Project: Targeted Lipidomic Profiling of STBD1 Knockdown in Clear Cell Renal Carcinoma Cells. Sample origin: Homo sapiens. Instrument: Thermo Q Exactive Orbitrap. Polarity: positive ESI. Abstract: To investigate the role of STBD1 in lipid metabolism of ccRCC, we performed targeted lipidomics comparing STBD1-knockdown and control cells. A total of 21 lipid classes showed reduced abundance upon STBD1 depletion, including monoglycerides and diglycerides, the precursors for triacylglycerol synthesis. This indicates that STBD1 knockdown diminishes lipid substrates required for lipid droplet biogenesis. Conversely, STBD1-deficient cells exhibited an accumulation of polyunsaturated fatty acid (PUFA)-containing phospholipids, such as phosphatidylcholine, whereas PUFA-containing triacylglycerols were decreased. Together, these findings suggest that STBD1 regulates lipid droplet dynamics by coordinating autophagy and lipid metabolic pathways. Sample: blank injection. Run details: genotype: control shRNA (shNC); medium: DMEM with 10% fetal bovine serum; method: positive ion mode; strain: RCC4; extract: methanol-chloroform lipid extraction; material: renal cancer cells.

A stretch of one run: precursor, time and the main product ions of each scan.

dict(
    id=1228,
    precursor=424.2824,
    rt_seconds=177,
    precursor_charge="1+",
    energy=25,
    moz=[90.862, 90.977, 96.993, 105.922, 170.800, 222.127, 237.151, 382.437],
    relInt=[30, 37, 100, 37, 35, 36, 42, 34]
)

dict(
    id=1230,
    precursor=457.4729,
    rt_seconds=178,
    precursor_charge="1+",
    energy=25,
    moz=[200.201, 228.232, 256.263, 284.295, 457.473],
    relInt=[5, 96, 100, 5, 27]
)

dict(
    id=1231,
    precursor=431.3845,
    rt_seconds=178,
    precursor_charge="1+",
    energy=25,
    moz=[76.875, 109.877, 112.913, 176.036, 249.752],
    relInt=[70, 79, 100, 72, 77]
)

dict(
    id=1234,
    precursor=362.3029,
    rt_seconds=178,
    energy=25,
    moz=[83.177, 97.480, 97.485, 129.162, 196.039, 362.302],
    relInt=[4, 7, 5, 4, 4, 100]
)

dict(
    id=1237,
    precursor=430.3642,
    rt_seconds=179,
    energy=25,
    moz=[117.002, 154.340, 170.168, 262.341, 406.105, 422.531],
    relInt=[92, 96, 100, 85, 90, 91]
)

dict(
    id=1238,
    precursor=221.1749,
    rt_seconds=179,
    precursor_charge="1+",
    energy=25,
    moz=[81.019, 90.977, 94.027, 132.850, 136.074, 148.875, 185.885],
    relInt=[19, 100, 9, 6, 7, 6, 7]
)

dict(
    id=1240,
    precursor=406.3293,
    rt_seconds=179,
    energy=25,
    moz=[82.870, 213.023, 239.943, 248.162, 266.173, 360.323],
    relInt=[7, 8, 7, 37, 100, 78]
)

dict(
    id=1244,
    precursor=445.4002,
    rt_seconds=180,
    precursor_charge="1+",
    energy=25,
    moz=[79.827, 82.926, 97.479, 97.485, 103.453, 134.697, 163.234, 305.748, 305.786],
    relInt=[67, 75, 88, 100, 76, 66, 96, 86, 78]
)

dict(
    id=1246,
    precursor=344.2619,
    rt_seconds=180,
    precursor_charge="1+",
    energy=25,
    moz=[81.070, 83.086, 85.087, 88.076, 95.086, 240.269, 298.256, 344.261],
    relInt=[15, 18, 13, 17, 19, 23, 20, 100]
)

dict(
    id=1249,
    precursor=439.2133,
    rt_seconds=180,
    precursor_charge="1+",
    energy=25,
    moz=[88.113, 89.947, 102.128, 353.246],
    relInt=[33, 11, 100, 35]
)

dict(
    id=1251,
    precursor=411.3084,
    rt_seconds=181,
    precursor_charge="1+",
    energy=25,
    moz=[109.854, 276.989, 307.204, 411.308],
    relInt=[4, 4, 4, 100]
)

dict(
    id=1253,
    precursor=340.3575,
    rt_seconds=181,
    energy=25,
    moz=[88.057, 232.043, 340.358],
    relInt=[4, 4, 100]
)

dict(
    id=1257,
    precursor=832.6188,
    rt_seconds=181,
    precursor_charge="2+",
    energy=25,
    moz=[85.708, 87.045, 97.481, 105.945, 115.076, 117.091, 133.085, 144.575, 173.278, 184.073, 192.727, 227.200, 546.088, 546.235, 580.835, 580.920, 704.020, 771.224],
    relInt=[24, 30, 34, 24, 32, 37, 27, 23, 21, 35, 25, 100, 26, 26, 52, 48, 22, 29]
)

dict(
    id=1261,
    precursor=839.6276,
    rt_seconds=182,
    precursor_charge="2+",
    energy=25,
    moz=[87.045, 88.032, 97.482, 99.081, 101.096, 102.775, 108.086, 115.076, 117.091, 157.123, 169.740, 175.133, 233.174, 323.798, 753.559, 1248.024, 1571.929],
    relInt=[43, 15, 48, 27, 22, 18, 18, 38, 100, 18, 15, 52, 30, 19, 21, 21, 23]
)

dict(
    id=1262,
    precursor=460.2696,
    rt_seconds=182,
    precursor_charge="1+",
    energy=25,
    moz=[119.033, 119.086, 135.080, 136.146, 142.079, 207.249, 244.253],
    relInt=[16, 100, 39, 17, 17, 16, 17]
)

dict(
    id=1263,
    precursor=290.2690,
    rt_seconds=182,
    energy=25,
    moz=[90.977, 159.175, 181.096, 242.248, 290.268],
    relInt=[6, 6, 5, 10, 100]
)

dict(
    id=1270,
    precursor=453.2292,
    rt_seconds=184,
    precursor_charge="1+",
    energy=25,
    moz=[102.128, 161.795, 334.992],
    relInt=[100, 3, 3]
)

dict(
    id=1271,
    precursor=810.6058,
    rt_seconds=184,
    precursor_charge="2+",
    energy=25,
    moz=[87.045, 97.479, 97.485, 99.081, 101.097, 108.086, 115.076, 117.091, 137.107, 142.770, 157.123, 175.133, 204.155, 227.201, 233.175, 291.216, 316.549, 357.536, 485.023, 758.075, 1042.154, 1606.739],
    relInt=[27, 8, 9, 33, 25, 18, 40, 100, 19, 6, 26, 61, 8, 18, 27, 10, 6, 8, 7, 7, 8, 8]
)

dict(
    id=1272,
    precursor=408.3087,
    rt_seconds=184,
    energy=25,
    moz=[81.019, 94.027, 125.009, 177.163, 250.178, 260.922, 373.978],
    relInt=[100, 69, 54, 49, 75, 54, 57]
)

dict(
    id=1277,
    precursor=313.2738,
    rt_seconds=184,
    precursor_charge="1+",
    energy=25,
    moz=[85.035, 167.843, 186.912, 313.273],
    relInt=[52, 50, 76, 100]
)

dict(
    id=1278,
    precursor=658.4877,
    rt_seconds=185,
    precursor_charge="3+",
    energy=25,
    moz=[89.060, 95.877, 97.479, 97.484, 115.075, 117.091, 133.086, 153.339, 175.133, 182.520, 220.150, 248.603, 563.778, 588.020, 822.240, 1567.926],
    relInt=[47, 35, 33, 51, 49, 91, 100, 33, 67, 37, 40, 35, 44, 41, 54, 43]
)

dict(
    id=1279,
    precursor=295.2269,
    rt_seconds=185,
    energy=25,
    moz=[127.111, 164.921, 204.246, 266.893, 295.226],
    relInt=[40, 59, 34, 100, 56]
)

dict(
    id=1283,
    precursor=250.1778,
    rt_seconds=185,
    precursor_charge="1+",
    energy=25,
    moz=[223.976, 250.178],
    relInt=[2, 100]
)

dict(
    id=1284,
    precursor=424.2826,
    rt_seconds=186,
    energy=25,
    moz=[86.020, 96.993, 133.086, 163.182, 220.935],
    relInt=[74, 100, 88, 75, 76]
)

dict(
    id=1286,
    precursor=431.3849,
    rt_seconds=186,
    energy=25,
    moz=[97.483, 115.175, 151.478, 179.915, 275.026, 361.679],
    relInt=[100, 87, 74, 84, 74, 85]
)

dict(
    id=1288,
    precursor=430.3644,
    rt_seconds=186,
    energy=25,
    moz=[78.670, 80.447, 97.481, 217.495, 288.487, 314.578],
    relInt=[42, 34, 100, 41, 39, 41]
)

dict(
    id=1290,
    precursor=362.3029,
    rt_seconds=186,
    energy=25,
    moz=[87.049, 97.481, 129.380, 150.512, 177.540, 190.711, 256.493, 362.303],
    relInt=[3, 4, 4, 4, 4, 3, 3, 100]
)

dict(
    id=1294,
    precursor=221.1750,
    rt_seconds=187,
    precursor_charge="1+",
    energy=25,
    moz=[81.019, 90.977, 94.027, 94.032, 108.042, 178.161],
    relInt=[33, 100, 39, 7, 11, 8]
)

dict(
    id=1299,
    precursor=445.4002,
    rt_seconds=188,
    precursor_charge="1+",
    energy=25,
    moz=[97.480, 97.485, 146.968, 246.389, 247.078],
    relInt=[100, 100, 54, 49, 49]
)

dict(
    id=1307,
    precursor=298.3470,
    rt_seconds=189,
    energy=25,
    moz=[85.102, 147.009, 151.843, 280.237, 298.344],
    relInt=[100, 45, 43, 49, 67]
)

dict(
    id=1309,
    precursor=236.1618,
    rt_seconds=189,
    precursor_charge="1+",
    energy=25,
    moz=[85.088, 161.940, 236.163],
    relInt=[8, 9, 100]
)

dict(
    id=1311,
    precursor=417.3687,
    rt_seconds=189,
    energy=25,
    moz=[93.947, 97.480, 119.086, 120.089, 206.423, 224.595],
    relInt=[35, 100, 50, 45, 31, 30]
)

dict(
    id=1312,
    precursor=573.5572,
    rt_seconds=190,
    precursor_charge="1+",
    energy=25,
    moz=[238.997, 256.264, 357.841, 511.436, 549.013],
    relInt=[5, 100, 5, 5, 5]
)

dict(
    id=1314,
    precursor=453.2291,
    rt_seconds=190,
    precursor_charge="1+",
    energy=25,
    moz=[102.128, 218.967, 230.208, 303.177, 316.871, 397.166],
    relInt=[100, 3, 3, 4, 3, 3]
)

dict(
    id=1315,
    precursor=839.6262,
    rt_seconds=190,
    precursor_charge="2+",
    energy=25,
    moz=[81.071, 87.045, 97.481, 99.081, 101.096, 108.086, 115.076, 117.091, 137.106, 147.952, 157.123, 166.127, 173.794, 175.133, 215.164, 233.175, 291.215, 326.103, 476.122, 948.722],
    relInt=[11, 31, 15, 23, 23, 24, 64, 100, 14, 10, 35, 21, 12, 70, 10, 41, 19, 10, 10, 12]
)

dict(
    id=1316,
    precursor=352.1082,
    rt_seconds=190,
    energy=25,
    moz=[78.684, 97.480, 97.485, 102.128, 114.903, 115.382],
    relInt=[4, 5, 3, 100, 4, 4]
)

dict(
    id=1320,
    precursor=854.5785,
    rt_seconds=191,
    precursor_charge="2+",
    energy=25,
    moz=[89.060, 94.936, 97.484, 125.357, 127.539, 132.666, 133.086, 192.154, 227.201, 228.203, 242.958, 344.001, 464.497, 473.780],
    relInt=[23, 6, 11, 6, 7, 7, 16, 7, 100, 7, 7, 8, 7, 9]
)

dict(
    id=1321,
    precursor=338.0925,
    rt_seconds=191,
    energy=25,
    moz=[83.086, 88.113, 149.155, 321.316],
    relInt=[22, 100, 17, 25]
)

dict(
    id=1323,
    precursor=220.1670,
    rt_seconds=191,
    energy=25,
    moz=[90.977, 172.998, 220.170],
    relInt=[37, 19, 100]
)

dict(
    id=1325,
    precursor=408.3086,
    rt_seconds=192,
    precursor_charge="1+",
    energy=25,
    moz=[80.953, 81.019, 94.027, 192.137, 250.176, 266.172],
    relInt=[13, 100, 38, 17, 65, 24]
)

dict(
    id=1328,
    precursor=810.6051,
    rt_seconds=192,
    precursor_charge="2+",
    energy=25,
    moz=[87.045, 89.060, 95.085, 97.485, 101.097, 108.086, 109.102, 115.076, 117.091, 133.086, 157.123, 175.133, 177.112, 204.153, 227.201, 233.175, 240.462, 244.508, 466.324, 816.646, 962.911],
    relInt=[18, 16, 7, 18, 7, 17, 8, 24, 50, 24, 16, 30, 10, 8, 100, 10, 7, 9, 7, 8, 9]
)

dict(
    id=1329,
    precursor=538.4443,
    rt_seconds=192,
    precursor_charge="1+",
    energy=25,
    moz=[159.080, 184.074, 256.869, 263.230, 268.327, 351.323, 377.340, 417.368, 473.428, 491.443, 538.444],
    relInt=[4, 5, 5, 5, 5, 13, 10, 11, 5, 37, 100]
)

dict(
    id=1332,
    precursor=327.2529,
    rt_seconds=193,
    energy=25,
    moz=[81.071, 95.086, 105.069, 127.112, 133.087, 197.864, 226.118, 327.250],
    relInt=[54, 61, 42, 76, 69, 50, 39, 100]
)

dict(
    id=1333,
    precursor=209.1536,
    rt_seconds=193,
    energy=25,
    moz=[81.071, 93.070, 95.086, 107.086, 109.102, 135.080, 149.133, 173.133, 191.107, 191.143, 205.836, 209.153],
    relInt=[71, 47, 60, 48, 30, 20, 34, 50, 20, 34, 18, 100]
)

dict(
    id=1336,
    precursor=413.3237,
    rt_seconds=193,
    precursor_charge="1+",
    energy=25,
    moz=[413.283, 413.324],
    relInt=[3, 100]
)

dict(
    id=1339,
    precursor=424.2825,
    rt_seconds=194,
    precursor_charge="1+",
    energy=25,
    moz=[142.128, 168.924, 239.147, 357.353],
    relInt=[83, 80, 100, 88]
)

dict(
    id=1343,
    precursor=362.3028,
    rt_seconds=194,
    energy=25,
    moz=[97.479, 97.484, 114.235, 117.507, 207.481, 362.303],
    relInt=[10, 15, 7, 6, 7, 100]
)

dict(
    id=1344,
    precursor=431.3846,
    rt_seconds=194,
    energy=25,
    moz=[146.126, 158.965, 163.938, 187.909, 415.174, 431.391],
    relInt=[78, 100, 68, 67, 69, 83]
)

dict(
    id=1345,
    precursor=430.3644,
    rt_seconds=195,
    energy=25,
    moz=[132.822, 174.149, 216.065, 375.855],
    relInt=[48, 100, 49, 53]
)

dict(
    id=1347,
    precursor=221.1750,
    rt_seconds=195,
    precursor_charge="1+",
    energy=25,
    moz=[81.019, 90.977, 94.027, 98.105, 122.032, 216.257, 221.172],
    relInt=[21, 100, 24, 11, 12, 12, 13]
)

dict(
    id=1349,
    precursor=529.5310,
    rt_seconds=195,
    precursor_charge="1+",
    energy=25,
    moz=[104.107, 184.073, 256.264],
    relInt=[9, 13, 100]
)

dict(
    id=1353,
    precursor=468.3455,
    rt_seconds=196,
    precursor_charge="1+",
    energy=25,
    moz=[79.995, 85.163, 89.060, 93.761, 127.330, 133.085, 283.587],
    relInt=[79, 100, 92, 86, 79, 93, 84]
)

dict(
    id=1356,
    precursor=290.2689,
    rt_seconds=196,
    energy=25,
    moz=[90.977, 145.966, 227.273, 242.248, 290.268],
    relInt=[10, 6, 7, 15, 100]
)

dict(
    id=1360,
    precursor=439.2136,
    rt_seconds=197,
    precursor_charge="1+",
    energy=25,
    moz=[88.113, 102.128, 109.886],
    relInt=[41, 100, 6]
)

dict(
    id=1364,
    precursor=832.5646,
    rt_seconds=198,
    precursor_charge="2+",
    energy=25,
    moz=[89.060, 97.484, 133.086, 184.073, 227.201, 241.186, 1553.512],
    relInt=[32, 13, 24, 9, 100, 7, 10]
)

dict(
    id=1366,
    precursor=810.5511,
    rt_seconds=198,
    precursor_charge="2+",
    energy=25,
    moz=[89.060, 97.478, 97.484, 117.091, 118.694, 121.927, 124.276, 133.086, 170.835, 177.113, 216.871, 227.201, 262.853, 327.447, 457.198],
    relInt=[18, 14, 17, 8, 6, 6, 7, 18, 8, 8, 6, 100, 7, 7, 7]
)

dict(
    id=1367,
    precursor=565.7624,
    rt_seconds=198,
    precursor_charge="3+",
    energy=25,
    moz=[93.168, 97.481, 103.020, 116.144, 131.824, 155.000, 158.079, 175.133, 296.922, 374.536, 580.840, 653.816, 828.806, 1557.086],
    relInt=[35, 56, 38, 34, 33, 32, 31, 44, 32, 31, 100, 33, 34, 38]
)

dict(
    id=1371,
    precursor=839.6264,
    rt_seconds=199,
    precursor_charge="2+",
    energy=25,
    moz=[75.383, 87.045, 97.065, 99.081, 101.097, 108.086, 115.076, 117.091, 130.326, 137.106, 157.122, 158.038, 175.133, 233.174, 291.217, 349.256, 367.267, 425.311, 439.937, 483.349, 647.722, 1093.066],
    relInt=[8, 41, 8, 25, 18, 36, 40, 100, 7, 9, 24, 9, 66, 38, 15, 8, 7, 10, 8, 8, 7, 8]
)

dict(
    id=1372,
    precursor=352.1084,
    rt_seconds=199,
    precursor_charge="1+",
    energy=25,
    moz=[97.479, 97.486, 102.128, 230.359, 274.365, 313.012],
    relInt=[8, 8, 100, 3, 3, 3]
)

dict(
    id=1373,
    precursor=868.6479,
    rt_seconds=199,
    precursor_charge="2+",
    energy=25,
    moz=[81.070, 81.511, 82.348, 87.045, 97.479, 97.485, 99.081, 108.086, 115.076, 117.092, 119.199, 157.123, 175.133, 233.174, 239.230, 264.347, 271.753, 364.352, 1001.255, 1082.516, 1733.726],
    relInt=[15, 14, 13, 41, 25, 34, 24, 26, 58, 100, 15, 22, 64, 22, 15, 13, 17, 17, 17, 16, 21]
)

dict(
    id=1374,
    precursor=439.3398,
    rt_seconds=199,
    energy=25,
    moz=[88.113, 102.128, 122.033, 240.287, 439.340],
    relInt=[32, 81, 5, 5, 100]
)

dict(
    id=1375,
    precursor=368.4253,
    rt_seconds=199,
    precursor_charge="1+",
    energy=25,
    moz=[84.740, 97.483, 118.037, 168.530, 183.763, 197.006, 368.425],
    relInt=[5, 11, 5, 6, 6, 6, 100]
)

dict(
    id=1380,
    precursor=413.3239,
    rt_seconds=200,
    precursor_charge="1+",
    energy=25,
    moz=[102.072, 143.943, 149.075, 159.937, 413.323],
    relInt=[3, 3, 4, 3, 100]
)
